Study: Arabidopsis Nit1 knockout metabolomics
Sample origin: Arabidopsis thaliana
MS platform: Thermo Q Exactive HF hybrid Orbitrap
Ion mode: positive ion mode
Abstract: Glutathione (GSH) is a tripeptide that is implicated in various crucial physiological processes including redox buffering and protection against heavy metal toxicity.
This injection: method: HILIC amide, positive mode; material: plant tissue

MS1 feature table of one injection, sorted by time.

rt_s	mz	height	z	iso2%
566	175.0784	5.0e6	-	-
566	358.1854	8.0e6	-	-
566	191.0663	1.3e6	-	-
566	174.4815	1.2e6	-	-
567	100.0758	7.4e6	-	-
567	109.0286	6.5e6	-	-
567	147.0669	1.4e6	-	-
567	132.1327	1.0e6	-	-
567	359.1888	9.8e5	-	-
568	112.0871	2.3e6	-	-
568	130.0863	2.3e6	-	-
568	351.2133	1.6e6	-	-
568	325.1133	1.5e6	-	-
568	127.0391	1.2e6	-	-
568	85.0285	1.2e6	-	-
568	343.1241	1.0e6	-	-
568	243.0268	3.2e6	-	-
568	260.0535	1.5e6	-	-
568	97.0286	1.4e6	-	-
568	145.0496	1.2e6	-	-
569	244.0932	2.2e6	-	-
569	221.1499	9.9e5	-	-
569	275.0530	2.8e6	-	-
569	355.1552	5.8e6	1	-
569	276.1195	3.9e6	-	-
570	129.1024	4.3e6	-	-
570	148.1102	2.3e6	-	-
570	284.0803	1.1e6	-	-
570	304.2235	4.2e6	1	-
571	293.2340	9.3e5	-	-
572	411.2719	6.7e6	1	-
572	100.0758	8.3e6	-	-
572	318.2026	1.8e6	-	-
572	393.2348	4.8e6	1	-
572	203.1028	3.3e6	-	-
572	117.0678	9.6e5	-	-
572	316.1636	9.4e5	-	-
573	97.0762	2.2e6	-	-
573	265.1873	2.2e6	-	-
573	409.2297	1.7e6	1	-
573	216.2074	8.9e5	-	-
574	260.0533	4.0e6	-	-
574	106.0500	1.1e6	-	-
574	273.1196	3.5e6	-	-
574	203.2233	9.6e5	-	-
574	278.0639	1.1e6	-	-
575	100.0760	7.2e6	-	-
575	116.0903	2.3e6	-	-
575	146.1653	6.9e6	-	-
575	264.1921	1.9e6	-	-
575	118.0652	1.7e6	-	-
576	204.1345	8.0e6	1	-
576	73.2939	1.2e6	-	-
576	333.1408	1.0e6	-	-
576	118.0864	2.9e6	-	-
576	237.0160	1.4e6	-	-
576	219.0055	1.1e6	-	-
577	262.1036	3.3e6	1	-
577	424.1025	3.1e6	1	-
577	74.0965	2.1e6	-	-
577	437.2246	1.8e6	1	-
577	219.1341	1.2e6	-	-
577	221.0770	1.2e6	-	-
577	435.1368	1.1e6	-	-
577	275.1240	1.1e6	-	-
577	273.0372	9.7e5	-	-
577	138.0894	9.5e5	-	-
577	119.0816	2.1e6	-	-
577	264.1082	1.0e6	-	-
577	191.1141	1.0e6	-	-
577	358.1614	8.9e5	-	-
578	378.1154	1.1e6	-	-
580	318.1300	6.5e6	-	-
580	88.0758	6.5e6	-	-
580	360.1505	5.7e6	1	-
580	119.0817	2.5e6	1	-
580	74.0965	2.2e6	-	-
580	343.1241	1.6e6	-	-
580	321.1409	1.5e6	1	-
580	235.1292	1.3e6	-	-
580	175.1108	1.1e6	-	-
580	175.1437	9.8e5	-	-
580	286.1401	4.0e6	1	-
580	471.1827	1.5e6	1	-
580	221.1135	1.2e6	-	-
580	279.1554	1.2e6	1	-
580	136.0620	1.2e6	-	-
580	298.0972	9.2e5	-	-
581	264.1922	1.2e6	-	-
581	123.0554	5.0e6	1	-
581	332.5622	3.8e6	2	-
581	127.0391	1.3e6	-	-
581	421.1216	4.6e6	1	8
581	248.0880	3.1e6	1	-
581	323.1565	1.6e6	-	-
582	100.0758	7.3e6	-	-
582	308.1091	9.2e5	-	-
583	133.0609	1.2e6	-	-
583	290.0986	1.1e6	-	-
583	401.0613	1.1e6	-	-
583	258.1451	1.0e6	2	-
583	207.0055	3.9e6	1	-
583	521.0673	3.8e6	1	5
583	109.0286	1.3e6	-	-
583	273.1433	1.0e6	2	-
584	100.0758	7.6e6	-	-
584	248.1243	2.1e6	-	-
584	455.1510	9.0e5	-	-
584	98.9843	6.2e6	-	-
584	277.1398	5.2e6	1	-
584	338.1759	4.9e6	1	3
584	332.1455	3.3e6	1	-
584	200.0320	2.3e6	-	-
584	502.1166	2.2e6	1	-
584	306.6542	1.6e6	2	-
584	293.1169	2.4e6	1	67
585	374.1298	6.2e6	1	3
585	84.0445	2.7e6	-	-
585	595.1041	1.4e6	-	-
585	128.0707	1.0e6	-	-
585	235.0928	9.3e5	-	-
585	380.1322	1.1e6	-	-
585	83.7667	1.0e6	-	-
585	205.1185	9.3e5	-	-
586	258.1104	1.9e6	-	-
586	276.1557	1.7e6	1	-
586	285.1197	1.6e6	-	-
586	612.1282	1.5e6	1	7
586	489.1152	1.3e6	-	-
587	102.0551	8.3e6	-	-
587	265.1397	2.5e6	1	-
587	177.0872	2.2e6	1	-
587	61.0399	2.1e6	-	-
587	309.1296	2.0e6	-	-
587	305.1347	1.8e6	1	-
587	118.0653	1.7e6	-	-
587	148.0594	1.4e6	-	-
587	251.1603	1.4e6	1	-
587	302.1174	9.5e5	1	-
587	301.6543	1.0e6	2	-
588	74.0965	2.4e6	-	-
588	90.0551	1.2e6	-	-
588	146.0814	1.2e6	-	-
588	74.0602	1.2e6	-	-
588	304.1508	6.4e6	1	-
588	301.2238	1.9e6	1	-
588	279.1554	1.4e6	1	-
588	314.1350	1.4e6	-	-
588	405.1620	1.2e6	-	-
588	309.1659	1.2e6	1	-
588	223.0750	1.4e6	-	-
589	662.2148	1.7e6	1	8
589	246.2179	9.6e5	-	-
589	168.0657	4.1e6	1	-
589	207.0978	2.7e6	1	-
589	84.0446	2.4e6	-	-
589	608.0898	2.1e6	1	-
590	144.0657	4.5e6	1	-
590	102.0551	4.2e6	-	-
590	126.0551	1.6e6	-	-
590	96.0445	1.4e6	-	-
590	98.0602	1.1e6	-	-
590	100.0758	7.9e6	-	-
591	262.1402	4.8e6	1	-
591	248.0221	9.1e5	-	-
591	290.1464	5.0e6	1	-
592	133.0279	3.7e6	-	-
592	187.0005	3.5e6	1	-
592	289.0493	2.4e6	1	5
592	123.0555	2.3e6	-	-
592	133.0609	1.4e6	-	-
592	240.0718	9.7e5	-	-
592	308.0915	9.1e5	-	-
593	298.1878	1.6e6	1	-
594	359.0855	9.8e5	1	-
594	349.1359	9.6e5	-	-
595	100.0758	7.7e6	-	-
595	428.0373	3.4e6	-	-
595	123.0554	2.5e6	-	-
595	323.1090	2.0e6	-	-
595	486.1459	1.4e6	1	-
595	136.0620	1.3e6	-	-
595	293.7000	1.1e6	2	-
596	309.1660	2.0e6	1	-
597	295.1505	5.3e6	1	2
597	118.0653	1.7e6	-	-
597	378.2245	1.2e6	2	-
597	414.1248	9.2e5	-	-
598	118.0864	3.5e6	1	-
598	84.0445	2.6e6	1	-
598	123.0554	2.5e6	-	-
598	536.1830	1.9e6	1	-
598	116.0708	1.8e6	-	-
598	444.1353	1.3e6	-	-
598	513.2046	1.1e6	1	-
599	375.0805	1.8e6	1	-
599	235.0928	1.3e6	-	-
599	584.0896	7.1e6	1	6
599	422.0366	3.9e6	1	-
599	205.0822	3.0e6	-	-
599	471.1464	3.0e6	-	-
599	177.0872	2.5e6	-	-
599	196.0642	1.2e6	-	-
599	302.0876	9.9e5	-	-
600	76.0359	5.3e6	1	-
600	261.0374	3.3e6	1	-
600	213.2095	1.1e6	-	-
600	268.6106	1.1e6	-	-
600	76.0367	5.5e6	1	-
600	185.0922	1.4e6	-	-
600	114.0553	9.5e5	-	-
600	218.1866	3.6e6	-	-
600	370.7019	1.2e6	2	-
601	455.2354	1.7e6	1	-
601	301.2240	1.0e6	-	-
601	246.6156	9.7e5	-	-
601	435.1217	9.3e5	-	-
601	111.0096	7.7e6	1	3
601	82.5372	7.0e6	-	-
601	129.0202	5.5e6	-	-
601	223.9893	4.3e6	1	29
601	192.0620	3.1e6	1	13
601	123.0405	3.1e6	1	15
601	589.0325	2.7e6	1	19
601	91.5425	1.3e6	-	-
601	171.0436	1.3e6	-	-
601	82.0139	1.2e6	-	-
601	337.9699	1.2e6	-	-
601	112.1122	1.1e6	-	-
601	83.0375	1.1e6	-	-
602	94.0452	6.1e6	-	-
602	202.9974	4.3e6	1	19
602	118.0864	2.2e6	-	-
602	146.0301	1.7e6	1	19
602	355.9804	1.5e6	-	-
602	316.9780	1.5e6	1	38
602	221.0081	1.4e6	-	-
602	155.0302	1.1e6	1	-
602	83.5360	1.0e6	-	-
602	202.1917	9.8e5	-	-
602	170.0463	9.0e5	-	-
602	72.0809	2.2e6	-	-
603	427.0958	1.4e6	-	-
603	146.1581	1.3e6	-	-
603	158.0272	5.8e6	-	-
604	214.0803	8.9e5	-	-
605	123.0554	2.5e6	-	-
606	100.0758	8.0e6	-	-
606	102.0551	3.0e6	-	-
606	275.2082	1.7e6	1	-
606	261.1925	1.4e6	1	-
606	133.0973	1.2e6	-	-
606	308.0816	1.1e6	2	-
606	112.1122	6.1e6	-	-
606	147.0764	2.5e6	-	-
606	218.1866	2.0e6	-	-
606	164.0742	1.7e6	-	-
606	318.0684	1.6e6	2	-
606	305.1545	1.3e6	1	-
606	635.1286	1.1e6	1	27
607	291.0761	1.1e6	-	-
608	84.0445	2.3e6	-	-
608	61.0400	1.9e6	-	-
608	744.0838	9.6e5	1	-
609	128.0194	4.3e6	-	-
610	100.0758	7.7e6	-	-
610	234.1816	2.6e6	1	-
610	118.0653	1.9e6	-	-
611	88.0758	6.2e6	-	-
613	74.0965	2.3e6	-	-
613	88.0758	6.5e6	-	-
613	536.1829	1.2e6	1	-
614	112.1122	3.1e6	-	-
614	263.0878	1.4e6	1	-
614	130.0500	6.0e6	-	-
614	84.0445	2.3e6	-	-
615	100.0758	8.2e6	-	-
615	158.0272	5.6e6	-	-
616	116.0708	1.5e6	-	-
616	118.0864	3.2e6	-	-
616	84.0445	2.3e6	-	-
617	123.0554	2.2e6	-	-
617	102.0551	2.8e6	-	-
617	74.0965	2.4e6	-	-
618	112.1122	4.8e6	1	-
618	61.0399	2.2e6	-	-
618	143.9971	2.2e6	-	-
619	130.0502	4.3e6	-	-
619	214.9177	2.3e6	-	-
619	99.5313	1.1e6	-	-
620	147.1627	3.0e6	1	-
620	232.9284	1.1e6	-	-
620	273.9550	1.1e6	-	-
620	90.5260	1.1e6	-	-
620	168.0163	1.1e6	-	-
620	143.9971	6.2e6	-	-
620	255.9444	2.7e6	1	-
621	84.0445	2.6e6	-	-
621	74.0965	2.6e6	-	-
621	185.0236	1.8e6	1	-
621	296.9711	9.6e5	-	-
622	112.1122	7.1e6	-	-
622	84.0809	9.9e5	1	-
622	72.0809	3.5e6	1	-
622	163.1330	2.6e6	-	-
623	143.9971	3.9e6	-	-
625	308.2183	3.7e6	1	-
625	146.1723	1.6e6	-	-
626	84.0445	2.5e6	-	-
627	88.0758	6.6e6	-	-
627	72.0809	2.6e6	-	-
627	123.0554	1.9e6	-	-
628	102.0551	2.5e6	-	-
629	112.1122	3.9e6	-	-
629	84.0445	2.2e6	-	-
629	88.0758	6.3e6	-	-
629	123.0554	1.8e6	-	-
631	158.0272	7.0e6	-	-
631	163.1330	2.6e6	-	-
632	118.0864	3.1e6	-	-
632	88.0758	7.0e6	-	-
632	74.0965	2.2e6	-	-
632	102.0551	2.1e6	-	-
633	130.0500	5.3e6	-	-
633	112.1122	4.3e6	-	-
633	72.0809	2.2e6	-	-
633	74.0602	1.1e6	-	-
635	102.0551	2.0e6	-	-
636	112.1122	3.1e6	-	-
636	61.0399	2.0e6	-	-
638	112.1122	3.4e6	-	-
638	74.0965	2.4e6	-	-
638	123.0554	1.9e6	-	-
638	102.0551	2.4e6	-	-
638	146.1590	9.1e5	-	-
639	112.1122	2.8e6	-	-
639	84.0445	2.7e6	-	-
639	102.0552	2.7e6	-	-
643	123.0555	1.7e6	-	-
643	72.0809	1.6e6	-	-
644	88.0758	7.0e6	-	-
647	112.1124	1.5e6	-	-
648	102.0551	2.2e6	-	-
648	88.0758	7.1e6	-	-
649	74.0965	2.4e6	-	-
649	123.0555	1.8e6	-	-
649	74.0602	1.1e6	-	-
649	118.0864	3.4e6	-	-
649	128.0707	9.4e5	-	-
650	84.0445	2.6e6	-	-
651	158.0272	6.3e6	-	-
651	84.9598	2.0e6	-	-
652	129.1387	4.8e6	-	-
653	88.0758	7.2e6	-	-
653	123.0554	1.9e6	-	-
653	128.0707	1.0e6	-	-
654	84.0445	2.6e6	-	-
654	102.0551	2.5e6	-	-
654	61.0400	2.3e6	-	-
655	84.9598	1.8e6	-	-
656	163.1330	2.4e6	-	-
658	88.0758	7.8e6	-	-
658	84.0445	2.7e6	-	-
658	61.0400	2.3e6	-	-
658	74.0965	2.3e6	-	-
660	129.1388	5.1e6	-	-
660	102.0551	2.3e6	-	-
660	118.0653	1.8e6	-	-
660	123.0554	1.5e6	-	-
660	116.0708	1.2e6	1	-
660	112.1122	1.9e6	-	-
663	118.0864	3.5e6	-	-
663	129.1388	3.4e6	-	-
664	158.0272	6.4e6	-	-
664	61.0400	1.7e6	-	-
665	88.0758	7.1e6	-	-
665	102.0551	2.2e6	-	-
665	74.0965	2.1e6	-	-
665	123.0554	1.5e6	-	-
666	84.0446	2.4e6	-	-
666	118.0653	1.7e6	-	-
668	163.1330	2.8e6	-	-
669	129.1387	2.2e6	-	-
669	102.0551	2.2e6	-	-
669	214.0777	1.1e6	-	-
670	118.0864	3.4e6	-	-
670	116.0708	9.5e5	1	-
671	125.9864	2.2e6	-	-
672	84.0445	2.6e6	-	-
673	125.9864	2.4e6	-	-
673	123.0554	1.4e6	-	-
675	123.0554	1.5e6	-	-
675	116.0708	1.0e6	-	-
675	84.0445	2.6e6	-	-
675	102.0551	2.2e6	-	-
676	132.0479	1.2e6	-	-
676	125.9864	2.2e6	-	-
676	72.0809	9.9e5	-	-
677	61.0399	2.3e6	-	-
677	118.0653	1.8e6	-	-
